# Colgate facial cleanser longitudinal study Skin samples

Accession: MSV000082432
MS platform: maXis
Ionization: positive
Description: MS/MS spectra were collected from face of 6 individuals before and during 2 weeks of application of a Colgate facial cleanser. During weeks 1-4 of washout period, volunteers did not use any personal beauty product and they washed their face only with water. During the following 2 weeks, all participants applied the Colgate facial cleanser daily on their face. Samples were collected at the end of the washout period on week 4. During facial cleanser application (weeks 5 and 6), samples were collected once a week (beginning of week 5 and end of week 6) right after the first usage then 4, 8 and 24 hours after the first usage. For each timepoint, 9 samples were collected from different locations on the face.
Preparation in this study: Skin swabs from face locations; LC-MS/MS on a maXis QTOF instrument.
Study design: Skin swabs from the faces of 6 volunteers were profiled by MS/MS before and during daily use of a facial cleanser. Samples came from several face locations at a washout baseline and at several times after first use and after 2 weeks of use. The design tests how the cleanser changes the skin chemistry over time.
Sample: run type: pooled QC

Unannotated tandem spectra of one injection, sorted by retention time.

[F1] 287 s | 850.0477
major: 807.9960
moderate: 809.0033 675.9835 563.9772
minor: 752.9364 360.9309 302.1570 299.9301 288.0668 279.9824 256.8651 228.9158 223.0561 115.0768

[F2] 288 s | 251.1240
major: 251.1236
moderate: 248.0038 245.1889 227.9584 179.0715 167.0368 132.9732 123.0445 111.1181 95.0872

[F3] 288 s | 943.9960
major: 943.9920
moderate: 205.0475
minor: 940.1328 845.9588 829.1054 790.0016 644.6979 640.9897 413.0638 391.0224 364.0469 338.0999 335.1105

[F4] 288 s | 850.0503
major: 807.9920
moderate: 809.0051 675.9912 365.0412 294.9095 267.0087 236.9642
minor: 695.9809 655.9548 635.9083 543.9496 480.0217 431.9464 319.9375

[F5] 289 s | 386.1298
major: 386.1323 229.1094
moderate: 230.1139
minor: 384.1537 353.1830 338.8718 330.2099 325.2726 320.1573 297.1916 295.0667 231.1285 215.0955 209.0711

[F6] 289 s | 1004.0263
major: 943.9944
moderate: 968.2239 945.0146 928.8492 889.4401 750.9777 709.9097 624.9767 600.0533 521.3372 347.0752 294.1700 280.9637 157.0854

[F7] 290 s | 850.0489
major: 807.9951
moderate: 850.0549 809.0089 227.9324
minor: 810.0110 808.0657 543.9678 523.9448 460.8211 431.9723 431.9452 363.0995 359.9341 340.9181

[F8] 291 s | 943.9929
major: 943.9919
moderate: 562.8796
minor: 926.1947 924.0558 896.0762 840.4705 817.3239 729.0122 580.8041 495.0334 337.7874 297.9261 259.0705 249.0753

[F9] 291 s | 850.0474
major: 807.9998
moderate: 850.0426 675.9761 563.9482
minor: 808.9930 563.9814 543.9617 523.9769 451.9426 449.9577 411.9409 409.9426 359.9411 229.0452

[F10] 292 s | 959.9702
major: 959.9764 480.4640
moderate: 958.0137 957.3651 854.7167 825.9597 795.4206 770.6642 700.1661 666.8135 556.3237 512.1397 507.9680 422.7638

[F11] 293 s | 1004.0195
major: 944.0043
moderate: 970.0438 945.0080 943.8019 833.0203 735.2706 699.9920 669.4438 666.7738 494.9627 474.8384 351.9802 299.1869 135.0016

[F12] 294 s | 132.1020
major: 132.1041 86.0958
moderate: 90.9059

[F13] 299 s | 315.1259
major: 268.0972
moderate: 286.1049 269.1010
minor: 287.1093 270.1139 213.1090 212.1085 184.1109 149.0613 105.0347

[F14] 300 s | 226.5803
major: 209.1600 207.1408 206.0643 191.1778 191.0494 185.0835 184.1144 154.9904 153.1310 151.9813 100.0477 97.9619
moderate: 208.2138 199.1404

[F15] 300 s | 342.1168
major: 268.0979
moderate: 342.1147 316.0941 298.0711 269.1001 212.1096
minor: 335.1113 334.1006 326.0504 318.0868 286.1053 280.0648 252.0682 163.0763

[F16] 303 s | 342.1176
major: 268.0965
moderate: 342.1209 334.0888 333.1142 319.0930 314.0881 314.0488 298.0764 286.1107 269.1061 213.1118 163.0735
minor: 280.0606 270.1097

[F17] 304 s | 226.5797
major: 165.1228 134.0184

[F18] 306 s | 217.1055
major: 217.1048
moderate: 109.1061
minor: 174.9518 165.8954 156.9943

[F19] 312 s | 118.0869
major: 118.0871
moderate: 118.1226 117.9642
minor: 118.0492

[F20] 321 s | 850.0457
major: 850.0457 808.0076
moderate: 808.9905
minor: 827.0128 809.9927 694.0062 676.0193 675.9807 471.9495 353.8098 307.9641 299.9369 287.9417 111.0850

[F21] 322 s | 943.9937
major: 943.9949
moderate: 467.0094
minor: 940.8337 927.1325 472.7267 469.0385 467.0442 437.1679 415.8289 289.1464 182.9495

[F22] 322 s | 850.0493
major: 850.0501 807.9990
moderate: 808.9985 655.9849 563.9768 428.0268
minor: 807.9379 648.2905 471.9756 411.9521 369.9894 287.1237 232.9290 226.9229

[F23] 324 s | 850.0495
major: 808.0062
moderate: 850.0549 675.9857 248.9168
minor: 809.0091 581.9849 551.2897 471.9752 408.9954 337.9642 320.9341 319.9409 249.9090 227.9290

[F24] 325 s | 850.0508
major: 850.0458 808.0032
moderate: 809.0203 675.9866
minor: 676.9951 604.9658 602.9205 591.9701 431.9578 388.9858 340.9606 234.9683 228.9067 173.9976

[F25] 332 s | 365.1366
major: 365.1404
minor: 363.2528 345.0768 342.1755 260.9981 254.8643 249.9608 237.1107 187.0041 181.0881 97.0613 85.0997

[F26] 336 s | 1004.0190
major: 945.0135 943.9748
moderate: 745.1891 724.0572 575.2441 475.1002 428.7026 398.1559 377.1929 375.0035 359.1528 323.2638 275.0103 268.1800

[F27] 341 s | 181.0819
major: 181.0813
moderate: 158.9758 157.9797 157.0206 140.9657 96.9715 95.9774
minor: 123.0813

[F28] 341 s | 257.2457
major: 257.2430
moderate: 215.1996 165.0992

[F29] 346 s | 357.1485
major: 355.2792 339.2679 321.2317 317.0562 140.1438 127.0718
moderate: 315.2426

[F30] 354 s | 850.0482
major: 850.0462 808.0052
moderate: 809.0036 696.0084 676.9995 675.9857 655.9793 563.9487 460.9914 443.1466 408.9941 342.9382 292.9287 276.9763

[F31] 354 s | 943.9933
major: 943.9938
moderate: 243.1404
minor: 927.6566 909.1581 907.1171 759.0487 747.2171 602.9362 513.8467 503.7843 477.2458 410.6935 309.0788 304.0613

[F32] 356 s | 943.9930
major: 943.9919
moderate: 609.3758
minor: 843.1377 783.6870 535.7028 448.1778 445.0289 434.7207 420.9918 371.1692 349.0149 337.0998 312.0912 164.9245

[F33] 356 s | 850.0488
major: 808.0073
moderate: 850.0552 809.0012 675.9804 655.9708 543.9632
minor: 848.1860 676.9985 583.9786 562.0202 523.9617 359.9439 229.0056 161.0306

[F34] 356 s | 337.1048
major: 337.1057
moderate: 335.1976
minor: 329.2114 315.0531 279.1293 279.0948 259.1686 218.9997

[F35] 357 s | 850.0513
major: 808.0026
moderate: 850.0507 808.9944 675.9886
minor: 846.1288 810.0076 809.7145 808.0761 788.9013 563.9482 320.9188 299.9338 250.9194 227.9287

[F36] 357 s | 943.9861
major: 940.1791 931.9754 794.7710 430.6997 373.0890 185.0589
moderate: 494.9213

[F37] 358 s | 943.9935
major: 943.9996
moderate: 331.0895
minor: 909.5225 905.9788 692.1288 666.9623 659.8298 653.9617 582.7464 520.9099 360.8949 338.1182 215.0303

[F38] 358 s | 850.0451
major: 808.0085
moderate: 809.0073 791.9318 695.9989 655.9854 583.9943 544.7733 489.0750 451.9576 421.9331 340.9252 289.9965 246.9677 227.9261

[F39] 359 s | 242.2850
major: 242.2870
moderate: 209.1678 205.1497 201.1875 201.0705 115.0794

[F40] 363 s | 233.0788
major: 233.0804
moderate: 209.0345 192.9579

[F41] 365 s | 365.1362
major: 365.1412
moderate: 183.0692
minor: 345.2294 341.1782 323.1752 305.1448 304.8948 300.9882 281.8894 279.1171 205.0444 185.0173 135.0784

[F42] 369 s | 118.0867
major: 118.0859
moderate: 112.9743

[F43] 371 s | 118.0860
major: 118.0867
moderate: 108.9166

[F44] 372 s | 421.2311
major: 421.2278
moderate: 399.0052 321.1478 285.1087 247.0677 175.1016
minor: 375.2223

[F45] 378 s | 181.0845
major: 181.0856
moderate: 159.9720 140.9649 123.0451 121.0998 95.9710

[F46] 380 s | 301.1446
major: 299.2079 291.1099 266.9974 233.0782 167.1063 133.0973 124.0397 85.9422
moderate: 299.2389 299.1335

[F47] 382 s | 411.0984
major: 411.0945
moderate: 286.9737 251.1118 244.0715 223.1007 168.0548 153.1653
minor: 392.1757 371.1855 349.1985 311.1904 239.1323 224.9877 182.0920

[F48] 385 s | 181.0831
major: 181.0850
moderate: 158.9686 157.9724 131.9723 123.0823

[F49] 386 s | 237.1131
major: 197.0463 178.0884 123.0900

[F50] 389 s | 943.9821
major: 943.9908
minor: 827.6440 733.3828 659.2730 636.2398 621.3246 465.2347 459.2686 389.9467 354.9569 337.1104

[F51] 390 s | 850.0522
major: 808.0048
moderate: 850.0542 808.9669 693.9636 675.9635 655.9725 583.9642 467.9294 360.9200 339.9342 339.8989 238.9534 226.1035 137.0936

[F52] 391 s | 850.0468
major: 850.0501 808.0009
moderate: 808.9998 675.9907 563.9563 541.9745 175.9887
minor: 456.9345 410.2396 386.8429 268.1397 248.9094 245.9320 198.9736

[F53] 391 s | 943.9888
major: 943.9957
moderate: 313.2380
minor: 826.1288 676.3232 399.1139 379.9605 366.1745 347.9629 318.9987

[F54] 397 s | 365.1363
major: 365.1353
moderate: 349.1944
minor: 363.2550 343.1960 337.1734 327.1812 307.2270 277.2476 270.0162 265.1385 261.1125 193.0936 165.0831 161.0798

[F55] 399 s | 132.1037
major: 132.1050
moderate: 121.9645 118.9683 113.9662 87.0991 86.0988

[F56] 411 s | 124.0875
major: 124.0862
moderate: 82.9450
minor: 115.9669 107.0510

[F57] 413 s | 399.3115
major: 399.3061
moderate: 337.1625 295.0579 286.1013
minor: 355.9409 308.0933 300.1570 297.1671 282.8542 273.0889 267.1318

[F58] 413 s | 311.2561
major: 311.2543 271.2720
moderate: 309.1695 309.1369 294.1774 284.1593 253.0109 221.1975 218.9625 174.0171 171.1077 169.1163 153.0576
minor: 212.1316

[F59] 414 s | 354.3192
major: 354.3184 331.3044
moderate: 349.3174 332.3087 313.2890 293.0958 239.8533 230.1432
minor: 319.2694 314.2904 311.1867 237.1096 117.0546

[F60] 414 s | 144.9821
major: 121.9690
moderate: 144.9815

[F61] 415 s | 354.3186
major: 354.3208 331.3010
moderate: 313.2897 313.1925 307.0272 301.2553 299.1412 288.9165 284.1454 251.1290 227.1251 129.0711 124.0885 80.9479

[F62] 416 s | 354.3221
major: 354.3219 331.3085 313.2949
moderate: 338.3482 332.3005 313.1649 295.1891 278.1806 266.9791 223.0911 181.0878 165.0992 161.0207 99.0628

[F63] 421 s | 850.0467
major: 850.0391 808.0026
moderate: 758.6303 704.0078 676.9868 675.9794 563.9750 499.3293 431.9441 317.9315 236.9556 175.9841
minor: 259.9430 189.0489

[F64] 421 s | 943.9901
major: 943.9849
moderate: 807.9929 716.9016 638.0593 572.9881 572.8770 480.9893 475.9353 445.3493 368.1382 280.9664 280.0703 256.0083
minor: 334.2019

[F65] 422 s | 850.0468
major: 808.0109
moderate: 810.0355 655.9872 563.9887 244.9984
minor: 809.0245 544.9661 471.9630 454.9527 451.9797 440.0040 344.2169 339.9414 330.2088

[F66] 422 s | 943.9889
major: 943.9914
moderate: 760.8198 696.0705 603.0562 479.1974 466.9885 453.2358 401.1859 386.9364 375.0487 345.1481 341.1867 337.1145 267.0695

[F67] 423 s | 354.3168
major: 354.3137 331.2994
moderate: 317.1703 315.2768 314.2957 313.2958 295.2895 292.1537 223.1059 149.1006 129.0720 120.0514 99.0654 98.0446

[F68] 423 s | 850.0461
major: 850.0480 807.9943
moderate: 847.5714 809.0076 563.9658 451.9555 431.9386 299.9385 247.9330 203.1240
minor: 655.9657 359.9478 217.0821 87.0442

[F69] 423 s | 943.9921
major: 943.9833
moderate: 412.1857 337.1012 96.9204
minor: 811.2088 690.7922 653.9340 611.3671 580.0825 571.2443 409.7356 375.8814 323.0811 254.8310

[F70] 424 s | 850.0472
major: 850.0456 807.9940
moderate: 675.9872 583.9842 360.9647 319.9444 308.1041 289.9261
minor: 809.0112 731.6826 706.9557 509.9213 259.1248 236.9551

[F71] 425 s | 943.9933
major: 943.9904
moderate: 894.9670 597.7365 521.2773 457.8724 341.1241 314.2032 271.1055
minor: 899.0106 853.4735 742.3473 632.9151 497.3006 471.0518

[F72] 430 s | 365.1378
major: 365.1395
minor: 363.1811 347.2849 311.2481 305.2399 305.1768 303.1629 297.1826 291.0914 275.1203 240.2341 221.0537 95.0916

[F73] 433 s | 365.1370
major: 365.1385
minor: 363.2297 347.3175 345.2381 343.1604 342.1709 291.1224 283.1200 242.0838 205.0845 192.0346 158.9634 80.9480

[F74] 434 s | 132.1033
major: 132.1033
moderate: 131.9736

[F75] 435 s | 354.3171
major: 354.3178 333.2931 331.2995 310.3118
moderate: 338.3393 337.1957 317.3074 313.2784 279.1197 235.1333 232.0639 115.0573 114.0891 99.0632

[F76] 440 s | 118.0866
major: 118.0869
moderate: 118.1193
minor: 118.1412 117.9804

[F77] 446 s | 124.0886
major: 124.0878
moderate: 97.0292 83.0625

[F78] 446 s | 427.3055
major: 427.3009
moderate: 425.2889 229.1370 225.1864 137.0614
minor: 425.3495 425.2335 407.1855 363.1883 333.1009 263.0370

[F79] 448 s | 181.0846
major: 181.0842
moderate: 158.9734 153.0553

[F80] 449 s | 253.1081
major: 253.1066
moderate: 237.2212 219.2082 195.0994 195.0666 193.0899 179.0704 175.1189 165.0856 137.0592 127.1119 80.9517
minor: 235.2064 181.0972

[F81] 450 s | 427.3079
major: 427.3034
moderate: 425.2814 425.2012 369.8531 367.1979 366.1576 319.1612 296.2300 244.0032 240.1268 191.1730 184.0595 171.1022 124.0096

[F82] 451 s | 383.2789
major: 383.2770
moderate: 381.3194 381.1887 338.3354 327.1408 293.1734 255.2499 255.1152 137.0565 113.0932
minor: 139.1561

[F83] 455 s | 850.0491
major: 850.0494 808.0015
moderate: 846.5270 809.0004 675.9893 635.9733 563.9651 501.0012 431.9540 371.0321 337.9630 319.9283 245.9497 236.9749

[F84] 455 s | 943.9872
major: 943.9944
moderate: 886.8716 853.1274 590.9543 447.8331 417.1351 384.1874 377.2637 285.1231
minor: 421.1806

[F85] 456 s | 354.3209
major: 354.3202 331.3021
moderate: 332.2983
minor: 349.3114 317.2534 293.1734 239.0850 147.0839 141.1073 131.0838 117.0819 97.1006 95.0893 79.0202

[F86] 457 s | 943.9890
major: 944.0018
moderate: 932.6512 906.5684 833.0054 809.0134 778.5233 549.2307 531.8234 431.2113 411.7010 343.1447 321.1833 223.0981 87.0415

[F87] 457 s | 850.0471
major: 808.0023
moderate: 850.0465 808.9905 808.9233 675.9878 494.9913 277.9218 246.9134 227.9217
minor: 635.9756 607.9725 429.9559 319.9240 245.9374

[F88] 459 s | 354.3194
major: 354.3204 331.3061
moderate: 335.1805 333.3189 332.3084 313.3029 295.2107 209.0843 117.0740
minor: 343.2266 271.1162 243.2123 230.1287 218.1922

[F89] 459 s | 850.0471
major: 850.0561 808.0012
moderate: 808.9916 676.9915 548.9471 474.3786 452.0985 441.9936 392.1687 384.2377 247.9319 245.9393 237.1282 198.0802

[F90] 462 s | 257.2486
major: 257.2498
moderate: 239.2366 212.1438 177.1317 139.1053 97.1051
minor: 213.0490

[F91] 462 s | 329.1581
major: 327.1695 307.2004 291.1328 290.6931 265.2474 257.2031 249.1538 239.1087 207.1264 139.0781 137.0087
